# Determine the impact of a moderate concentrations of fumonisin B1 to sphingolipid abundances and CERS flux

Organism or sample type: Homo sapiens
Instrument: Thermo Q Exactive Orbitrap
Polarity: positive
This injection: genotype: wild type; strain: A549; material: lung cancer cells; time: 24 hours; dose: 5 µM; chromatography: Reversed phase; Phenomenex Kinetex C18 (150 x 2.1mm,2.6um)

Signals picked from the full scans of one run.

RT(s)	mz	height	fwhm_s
745	807.635	8.9e5	7
745	1526.092	8.1e5	4
745	1546.262	7.5e5	3
745	1531.127	6.5e5	6
745	484.282	5.6e5	3
745	1435.068	5.5e5	4
745	790.515	5.4e5	5
745	1502.089	5.1e5	3
745	371.316	4.3e5	104
745	370.355	3.6e5	4
745	558.509	1.0e6	4
745	1262.058	8.3e5	4
745	1586.241	8.1e5	10
745	693.638	4.0e5	11
745	378.212	2.7e5	8
746	1522.118	1.5e6	4
746	860.615	1.3e6	8
746	953.837	1.0e6	29
746	784.622	8.1e5	6
746	563.590	7.1e5	5
746	321.174	2.8e5	5
746	621.593	1.3e6	3
746	580.594	8.6e5	4
746	1521.108	8.4e5	4
746	624.236	7.9e5	5
746	1473.047	5.5e5	3
746	598.604	3.6e5	3
746	808.621	2.8e5	4
747	1451.064	1.5e6	6
747	850.633	1.4e6	15
747	515.413	8.2e5	4
747	1549.196	8.2e5	7
747	532.440	7.4e5	4
747	805.359	1.6e6	4
747	1561.235	7.8e5	5
747	1574.212	6.9e5	5
747	1387.221	5.9e5	3
747	692.634	5.1e5	23
748	1550.210	1.6e6	6
748	613.556	1.5e6	5
748	1508.159	5.0e5	6
748	1475.119	4.7e5	17
748	793.554	4.6e5	14
748	1582.217	3.2e5	6
748	1519.186	2.7e5	4
748	589.567	1.5e6	5
748	1584.235	1.1e6	4
748	893.778	5.9e5	7
748	551.551	4.6e5	7
748	1694.373	3.7e5	8
748	1551.147	2.6e5	3
749	1558.174	1.5e6	6
749	1503.144	9.2e5	4
749	1560.233	8.6e5	7
749	1598.208	6.1e5	6
749	892.603	4.4e5	6
749	846.670	3.9e5	5
749	1547.175	3.9e5	6
749	1572.192	2.5e5	4
749	1911.452	2.1e5	5
749	1566.185	1.2e6	5
749	1525.137	9.8e5	8
749	1514.111	7.6e5	5
749	784.527	4.3e5	8
749	800.108	3.7e5	5
750	1626.242	9.8e5	6
750	1548.193	8.5e5	6
750	655.566	8.5e5	7
750	815.663	8.4e5	5
750	1544.150	4.7e5	6
750	638.559	3.9e5	6
750	751.525	3.5e5	6
750	1620.358	2.9e5	5
750	1556.159	1.1e6	5
750	1584.190	6.5e5	7
750	1599.278	4.7e5	3
750	1693.369	3.3e5	5
750	988.730	3.2e5	5
750	1574.265	2.6e5	3
751	575.540	4.2e5	6
751	506.442	3.1e5	25
751	778.656	3.0e5	5
751	811.099	2.6e5	4
751	656.569	4.3e5	8
751	1558.228	3.0e5	3
752	1600.282	4.3e5	6
752	1521.158	4.2e5	9
752	818.567	4.2e5	6
752	321.174	2.7e5	298
752	756.553	2.5e5	5
753	812.604	9.2e5	5
753	1542.138	3.3e5	3
753	1565.228	2.4e5	3
753	604.539	2.1e5	6
753	1602.241	1.4e6	7
753	1281.352	7.6e5	7
753	589.481	6.4e5	7
753	802.349	5.8e5	5
753	738.542	4.0e5	8
753	930.850	3.1e5	6
753	1588.215	3.0e5	6
753	816.551	2.5e5	10
754	766.575	1.8e6	12
754	952.834	1.7e6	30
754	761.653	1.3e6	5
754	1561.194	1.0e6	9
754	781.595	8.3e5	4
754	876.649	4.2e5	19
754	844.619	3.7e5	6
754	313.274	3.6e5	12
754	736.577	3.5e5	7
754	980.866	3.1e5	10
754	1582.173	2.9e5	7
754	536.166	2.0e5	18
754	794.568	1.7e6	8
754	973.806	7.2e5	18
754	752.640	3.8e5	4
754	703.575	3.2e5	9
754	831.664	3.1e5	7
754	849.632	3.0e5	7
754	766.539	2.4e5	16
754	660.490	2.0e5	5
754	990.785	2.0e5	11
755	820.586	4.0e5	4
755	832.584	2.5e5	13
755	783.606	2.2e5	5
755	719.542	2.1e5	4
755	864.803	2.0e5	24
755	868.557	1.8e5	4
755	852.589	8.0e5	6
755	873.774	6.9e5	16
755	851.780	3.9e5	26
755	578.523	3.9e5	15
755	766.693	3.0e5	23
755	776.600	2.6e5	5
755	1477.082	2.0e5	5
755	860.771	1.8e5	10
756	658.541	9.2e5	6
756	767.579	7.7e5	12
756	1570.206	2.2e5	8
756	823.759	2.1e5	10
756	628.539	1.9e5	15
756	833.702	8.9e5	6
756	982.272	3.8e5	5
756	663.495	3.7e5	3
756	806.569	3.5e5	11
756	974.809	3.3e5	14
756	1629.261	3.1e5	6
756	847.642	2.9e5	6
756	641.514	2.7e5	6
756	643.567	2.7e5	4
756	861.299	2.5e5	7
756	623.504	2.0e5	15
756	894.573	1.9e5	3
756	997.806	1.8e5	15
756	722.511	1.5e5	7
757	977.316	1.8e6	4
757	927.742	1.3e6	15
757	872.771	1.2e6	16
757	742.576	6.4e5	10
757	943.716	6.1e5	15
757	785.627	3.2e5	8
757	991.284	2.1e5	9
757	1964.537	2.0e5	3
757	972.736	1.8e5	3
757	1524.133	1.7e5	7
757	905.760	1.7e5	10
757	904.825	1.6e5	20
757	707.542	1.5e5	3
757	1552.162	1.5e5	5
757	972.803	1.1e6	16
757	798.541	4.0e5	13
757	793.594	1.8e5	11
757	732.591	1.8e5	6
757	790.561	1.7e5	8
757	926.799	1.6e5	9
757	336.202	1.4e5	4
758	613.556	8.7e5	7
758	886.631	6.9e5	14
758	825.647	5.8e5	8
758	840.709	3.6e5	9
758	694.708	3.4e5	5
758	795.635	3.0e5	6
758	828.657	2.4e5	5
758	756.553	1.9e5	4
758	1508.144	1.6e5	5
758	1294.366	5.1e5	5
758	790.679	5.0e5	7
758	809.651	2.7e5	5
758	780.554	1.9e5	14
758	677.681	1.6e5	4
758	854.654	1.5e5	8
759	781.585	3.2e5	2
759	800.599	2.0e5	3
759	699.664	1.6e5	6
759	852.648	1.1e6	8
759	801.561	4.1e5	4
759	827.653	3.5e5	5
759	616.500	2.8e5	9
759	841.712	2.5e5	7
759	989.784	2.0e5	6
759	826.651	1.8e5	6
759	637.556	1.7e5	5
760	823.659	5.6e5	7
760	778.655	3.9e5	5
760	517.447	2.9e5	28
760	850.777	1.6e6	37
760	853.726	8.7e5	25
760	874.778	2.4e5	13
760	325.126	2.2e5	24
760	740.641	1.7e5	3
760	874.631	1.5e5	4
761	610.541	1.4e6	9
761	802.668	1.1e6	3
761	531.463	6.5e5	25
761	576.507	5.8e5	9
761	914.665	5.6e5	15
761	853.651	5.4e5	9
761	622.605	5.1e5	5
761	786.638	4.5e5	12
761	634.541	4.1e5	6
761	808.622	2.5e5	14
761	869.700	2.4e5	36
761	1002.850	2.4e5	22
761	639.496	1.6e5	4
761	599.504	1.4e5	4
761	821.652	1.4e6	8
761	726.543	5.9e5	6
761	620.598	5.5e5	6
761	339.289	3.7e5	13
761	748.526	1.4e5	7
762	1152.800	4.8e5	5
762	853.670	3.6e5	11
762	563.540	2.9e5	6
762	692.692	2.8e5	7
762	1174.782	2.2e5	5
762	617.515	1.8e5	5
762	550.629	1.6e5	4
762	602.587	1.5e5	5
762	804.592	1.7e6	5
762	537.488	4.2e5	7
762	559.494	2.1e5	20
762	733.707	1.6e5	6
762	861.674	1.4e5	5
763	575.504	1.4e6	9
763	675.666	3.1e5	8
763	689.512	3.1e5	5
763	532.466	2.6e5	22
763	572.525	2.5e5	5
763	870.704	2.1e5	19
763	673.650	1.9e5	4
764	837.686	7.1e5	7
764	615.497	6.3e5	9
764	840.693	3.8e5	4
764	996.803	2.4e5	16
764	877.726	1.5e5	4
764	822.602	1.6e6	6
764	826.676	1.5e6	10
764	824.612	1.3e6	8
764	809.670	7.7e5	10
764	684.557	7.2e5	6
764	844.584	2.7e5	6
764	844.620	2.0e5	18
764	893.674	1.9e5	7
764	953.758	1.5e5	3
765	706.576	1.3e6	5
765	912.647	4.6e5	11
765	681.582	2.4e5	6
765	839.692	8.0e5	8
765	619.567	3.8e5	7
765	822.656	2.7e5	10
765	667.530	1.6e5	6
765	511.398	1.5e5	8
766	877.664	8.4e5	8
766	850.666	6.9e5	9
766	310.310	3.8e5	5
766	874.653	3.3e5	7
766	810.638	3.1e5	9
766	648.620	3.1e5	9
766	1228.015	2.0e5	4
766	854.673	1.7e5	9
766	759.724	1.6e5	8
766	689.645	2.5e5	12
766	603.524	2.4e5	3
766	1130.128	1.7e5	3
767	605.624	8.4e5	6
767	851.663	7.4e5	12
767	622.650	4.6e5	6
767	807.664	3.3e5	5
767	775.606	2.6e5	9
767	899.647	2.2e5	8
767	1053.870	1.5e5	13
767	707.543	1.5e5	6
767	1484.139	3.0e5	5
767	603.608	1.8e5	8
768	660.557	8.0e5	6
768	878.666	5.3e5	11
768	1482.126	2.4e5	4
768	503.108	2.0e5	6
768	1006.881	1.9e5	20
768	627.606	1.6e5	4
768	748.544	1.5e5	5
768	1460.144	5.0e5	5
768	665.512	3.9e5	5
768	643.530	3.6e5	6
768	768.531	2.7e5	4
768	392.293	2.5e5	7
768	905.354	1.9e5	4
768	884.808	1.8e5	16
768	857.679	1.6e5	4
768	1506.122	1.4e5	3
769	888.328	3.7e5	5
769	926.820	3.4e5	15
769	639.572	3.2e5	9
769	1510.160	2.4e5	5
769	1052.866	1.7e5	16
769	1519.188	1.5e5	3
769	808.668	1.1e6	9
769	802.573	1.1e6	6
769	598.541	5.0e5	6
769	824.556	2.3e5	8
769	892.825	1.7e5	11
770	825.685	1.1e6	7
770	848.658	1.1e6	10
770	624.502	7.1e5	5
770	567.529	6.5e5	5
770	646.614	4.6e5	10
770	480.514	8.6e5	5
770	1194.067	7.5e5	4
770	602.567	5.1e5	5
770	607.522	2.9e5	4
770	940.680	2.8e5	13
770	601.520	2.6e5	13
770	940.834	2.2e5	26
770	1189.111	2.1e5	3
770	849.620	1.9e5	5
770	664.624	1.8e5	5
771	827.692	5.8e5	9
771	766.656	4.9e5	6
771	563.504	4.8e5	6
771	1136.805	4.3e5	5
771	586.546	3.9e5	5
771	636.557	3.6e5	10
771	855.696	2.4e5	6
771	784.668	1.1e6	6
771	762.600	7.9e5	4
771	806.649	5.4e5	4
771	606.610	2.3e5	5
771	1158.787	2.3e5	4
771	641.512	1.9e5	7
771	733.707	1.5e5	4
772	591.572	3.8e5	5
772	696.666	3.8e5	17
772	1139.815	2.4e5	5
772	927.822	2.1e5	17
772	903.742	2.0e5	20
772	847.667	2.0e5	6
772	750.734	2.6e5	6
773	732.591	1.3e6	4
773	804.592	8.8e5	5
773	657.582	5.3e5	5
773	820.584	4.7e5	5
773	850.629	4.5e5	8
773	846.637	1.1e6	6
773	939.551	3.1e5	10
773	867.610	2.6e5	7
773	866.605	1.8e5	7
773	756.553	1.4e5	4
774	782.600	7.4e5	8
774	832.664	7.0e5	4
774	758.596	5.2e5	11
774	752.714	3.4e5	12
774	839.661	2.2e5	4
774	637.560	1.6e5	7
774	690.500	1.4e5	5
774	734.527	1.4e5	6
774	810.683	1.7e6	4
774	794.678	8.1e5	5
774	916.680	7.9e5	16
774	810.755	5.0e5	19
774	827.631	4.7e5	6
774	630.619	3.9e5	6
774	956.578	3.5e5	9
774	1014.735	3.2e5	4
774	1012.728	2.9e5	4
775	990.746	8.6e5	5
775	792.670	5.7e5	6
775	632.625	5.3e5	4
775	802.690	4.7e5	6
776	803.693	1.2e6	6
776	888.646	7.9e5	9
776	972.735	1.8e5	5
776	750.593	1.6e5	2
776	1544.254	1.6e5	3
776	650.637	1.4e5	3
776	762.602	6.9e5	7
776	869.674	2.8e5	8
776	1576.337	2.0e5	2
776	615.571	1.9e5	13
777	699.255	7.5e5	5
